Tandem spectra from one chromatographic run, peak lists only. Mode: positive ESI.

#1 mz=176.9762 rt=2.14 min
{"ions": [[125.004, 20.1], [130.998, 53.5], [131.975, 14.7], [141.962, 25.2], [149.008, 24.9], [156.972, 15.9], [158.973, 49.0], [159.970, 27.9], [176.979, 100.0]]}

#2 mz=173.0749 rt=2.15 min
{"ions": [[112.032, 80.4], [124.974, 100.0], [132.003, 51.0], [133.986, 38.2], [154.980, 94.1], [161.989, 94.1]]}

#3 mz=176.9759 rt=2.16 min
{"ions": [[141.087, 34.1], [143.010, 47.2], [156.970, 47.2], [157.998, 100.0], [159.969, 44.1], [161.014, 57.1], [176.976, 78.3]]}

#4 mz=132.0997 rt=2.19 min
{"ions": [[86.094, 35.4], [98.984, 40.4], [113.962, 100.0], [118.019, 23.8], [121.029, 55.6]]}

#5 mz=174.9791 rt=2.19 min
{"ions": [[87.046, 38.3], [97.032, 54.6], [115.033, 100.0], [130.040, 38.3], [138.961, 58.4], [149.034, 46.9], [155.048, 37.8], [156.970, 90.0], [156.995, 62.7]]}

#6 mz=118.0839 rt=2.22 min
{"ions": [[118.035, 16.4], [118.085, 100.0], [118.119, 22.4]]}

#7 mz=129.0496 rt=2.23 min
{"ions": [[128.056, 21.5], [128.108, 40.0], [129.048, 100.0], [129.079, 23.5], [129.100, 39.2]]}

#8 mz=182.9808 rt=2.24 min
{"ions": [[90.947, 20.9], [97.968, 16.2], [99.078, 21.6], [106.943, 21.3], [113.959, 40.3], [124.034, 5.7], [136.078, 24.4], [146.959, 21.6], [149.014, 20.3], [159.966, 100.0], [160.967, 33.6], [166.987, 28.9], [167.148, 27.9], [177.978, 60.0]]}

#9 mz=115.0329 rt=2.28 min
{"ions": [[97.063, 13.6], [115.034, 100.0]]}

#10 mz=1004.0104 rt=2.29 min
{"ions": [[546.013, 17.4], [718.847, 8.4], [772.712, 12.5], [801.718, 3.6], [805.647, 8.8], [813.684, 8.3], [813.766, 13.3], [822.688, 7.0], [887.182, 9.3], [895.318, 3.9], [896.450, 4.9], [943.988, 100.0], [944.984, 31.2], [949.627, 9.7]]}

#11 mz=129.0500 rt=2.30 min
{"ions": [[84.077, 32.0], [120.910, 4.4], [129.052, 100.0]]}

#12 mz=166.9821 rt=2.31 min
{"ions": [[84.963, 42.2], [108.043, 26.3], [130.919, 7.8], [130.965, 29.3], [148.043, 43.5], [148.977, 28.4], [149.012, 68.9], [166.984, 100.0]]}

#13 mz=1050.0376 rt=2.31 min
{"ions": [[129.051, 100.0], [129.085, 7.9], [422.957, 16.5], [480.331, 13.7], [551.921, 4.9], [589.782, 6.8], [660.757, 11.7], [666.734, 6.7], [793.256, 6.8], [798.709, 6.9], [872.526, 4.9], [902.101, 7.8], [943.964, 17.1], [945.002, 3.3], [950.584, 7.5], [959.969, 7.8], [998.573, 5.8], [1006.984, 6.9]]}

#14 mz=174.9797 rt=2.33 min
{"ions": [[115.037, 67.1], [138.964, 100.0], [147.156, 21.9], [148.049, 58.4], [149.015, 30.6], [156.954, 52.6], [158.971, 85.4]]}

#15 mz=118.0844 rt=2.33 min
{"ions": [[100.998, 21.7], [104.527, 29.4], [118.088, 100.0]]}

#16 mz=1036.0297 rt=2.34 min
{"ions": [[115.038, 33.0], [348.326, 12.1], [435.808, 17.4], [522.203, 4.0], [526.511, 20.0], [580.390, 5.7], [614.897, 11.4], [644.731, 13.8], [728.998, 16.7], [768.513, 13.0], [796.186, 15.2], [819.628, 4.8], [922.016, 21.5], [943.982, 100.0], [944.063, 23.3], [944.190, 11.0], [944.996, 36.5], [982.822, 10.8]]}

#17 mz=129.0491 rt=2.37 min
{"ions": [[111.969, 14.7], [127.015, 11.4], [129.053, 100.0]]}

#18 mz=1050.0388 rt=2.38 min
{"ions": [[129.052, 100.0], [129.094, 13.6], [130.059, 10.0], [131.984, 5.8], [495.544, 4.9], [509.947, 9.7], [557.015, 8.1], [702.797, 6.9], [718.257, 4.9], [767.782, 14.3], [770.793, 11.4], [817.657, 7.7], [915.747, 9.8], [918.101, 3.2], [919.197, 7.7], [1005.957, 6.2]]}

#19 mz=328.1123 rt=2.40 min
{"ions": [[117.087, 28.8], [121.010, 20.9], [136.013, 30.1], [182.060, 25.3], [186.155, 9.5], [210.053, 14.5], [212.104, 44.6], [213.108, 33.9], [231.010, 20.9], [238.089, 100.0], [238.260, 7.0], [239.095, 29.7], [258.942, 28.2], [282.074, 77.5], [283.062, 11.7], [284.129, 55.3], [290.997, 5.4], [292.901, 35.1], [296.921, 19.0], [303.234, 19.0], [303.917, 10.4], [308.985, 32.6], [310.108, 86.7], [311.102, 28.8]]}

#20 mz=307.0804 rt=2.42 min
{"ions": [[107.087, 19.2], [115.115, 13.6], [120.044, 18.4], [123.079, 18.1], [124.088, 100.0], [136.036, 29.1], [148.060, 21.3], [152.999, 5.5], [184.003, 93.4], [184.973, 7.9], [185.004, 22.6], [186.032, 35.2], [198.929, 8.7], [204.042, 77.2], [213.108, 16.8], [225.955, 13.4], [241.109, 86.4], [242.111, 24.4], [266.208, 18.6], [269.915, 20.0], [285.954, 32.3], [289.175, 27.8], [290.987, 21.8], [297.019, 15.0], [304.815, 13.9], [305.254, 36.2]]}

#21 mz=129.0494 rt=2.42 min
{"ions": [[118.005, 100.0]]}

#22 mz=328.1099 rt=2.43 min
{"ions": [[156.955, 42.6], [199.082, 26.4], [210.056, 36.2], [218.892, 26.4], [234.997, 30.2], [236.869, 19.6], [238.088, 100.0], [282.072, 33.2], [282.919, 22.1], [292.911, 42.1], [298.936, 41.7], [308.982, 22.1], [310.107, 65.1]]}

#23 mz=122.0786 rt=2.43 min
{"ions": [[78.972, 2.9], [79.016, 9.6], [86.953, 8.1], [88.023, 12.3], [100.033, 11.3], [104.067, 5.3], [109.039, 13.2], [122.080, 100.0]]}

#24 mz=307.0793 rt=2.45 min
{"ions": [[92.053, 51.3], [115.126, 49.2], [117.086, 45.1], [124.090, 52.9], [184.002, 13.0], [185.903, 61.1], [186.033, 43.5], [197.884, 52.9], [204.044, 59.1], [206.045, 50.8], [231.004, 9.8], [234.946, 46.1], [254.042, 28.0], [291.185, 43.5], [296.078, 9.3], [298.060, 100.0], [305.072, 47.7]]}

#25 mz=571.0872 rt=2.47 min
{"ions": [[293.013, 17.9], [301.073, 100.0], [302.076, 15.1], [303.069, 4.0]]}

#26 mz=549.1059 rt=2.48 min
{"ions": [[124.085, 4.3], [156.012, 6.5], [204.044, 15.0], [213.110, 6.8], [279.090, 100.0], [280.093, 18.1], [281.091, 8.7], [282.082, 3.7], [450.907, 3.7]]}

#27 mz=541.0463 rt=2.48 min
{"ions": [[156.010, 20.8], [271.030, 100.0], [272.033, 12.8], [273.029, 8.5]]}

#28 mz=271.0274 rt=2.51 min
{"ions": [[85.098, 4.4], [92.050, 4.3], [108.043, 6.6], [109.056, 3.1], [116.029, 4.3], [156.010, 100.0], [156.099, 3.0], [157.018, 5.0], [179.998, 3.8], [234.951, 6.8], [252.964, 9.5], [269.134, 10.0], [269.199, 3.1]]}

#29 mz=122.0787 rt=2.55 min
{"ions": [[104.070, 70.4], [105.001, 10.3], [122.080, 100.0]]}

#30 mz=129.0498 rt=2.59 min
{"ions": [[128.068, 36.4], [129.050, 100.0], [129.352, 5.0]]}

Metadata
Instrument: maXis
Study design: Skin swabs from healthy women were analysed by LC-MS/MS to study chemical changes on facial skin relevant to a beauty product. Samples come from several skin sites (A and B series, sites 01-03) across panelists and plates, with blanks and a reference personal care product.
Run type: pooled QC
Method: C18 reverse phase, ESI positive, maXis
Study: Shiseido skin samples
Repository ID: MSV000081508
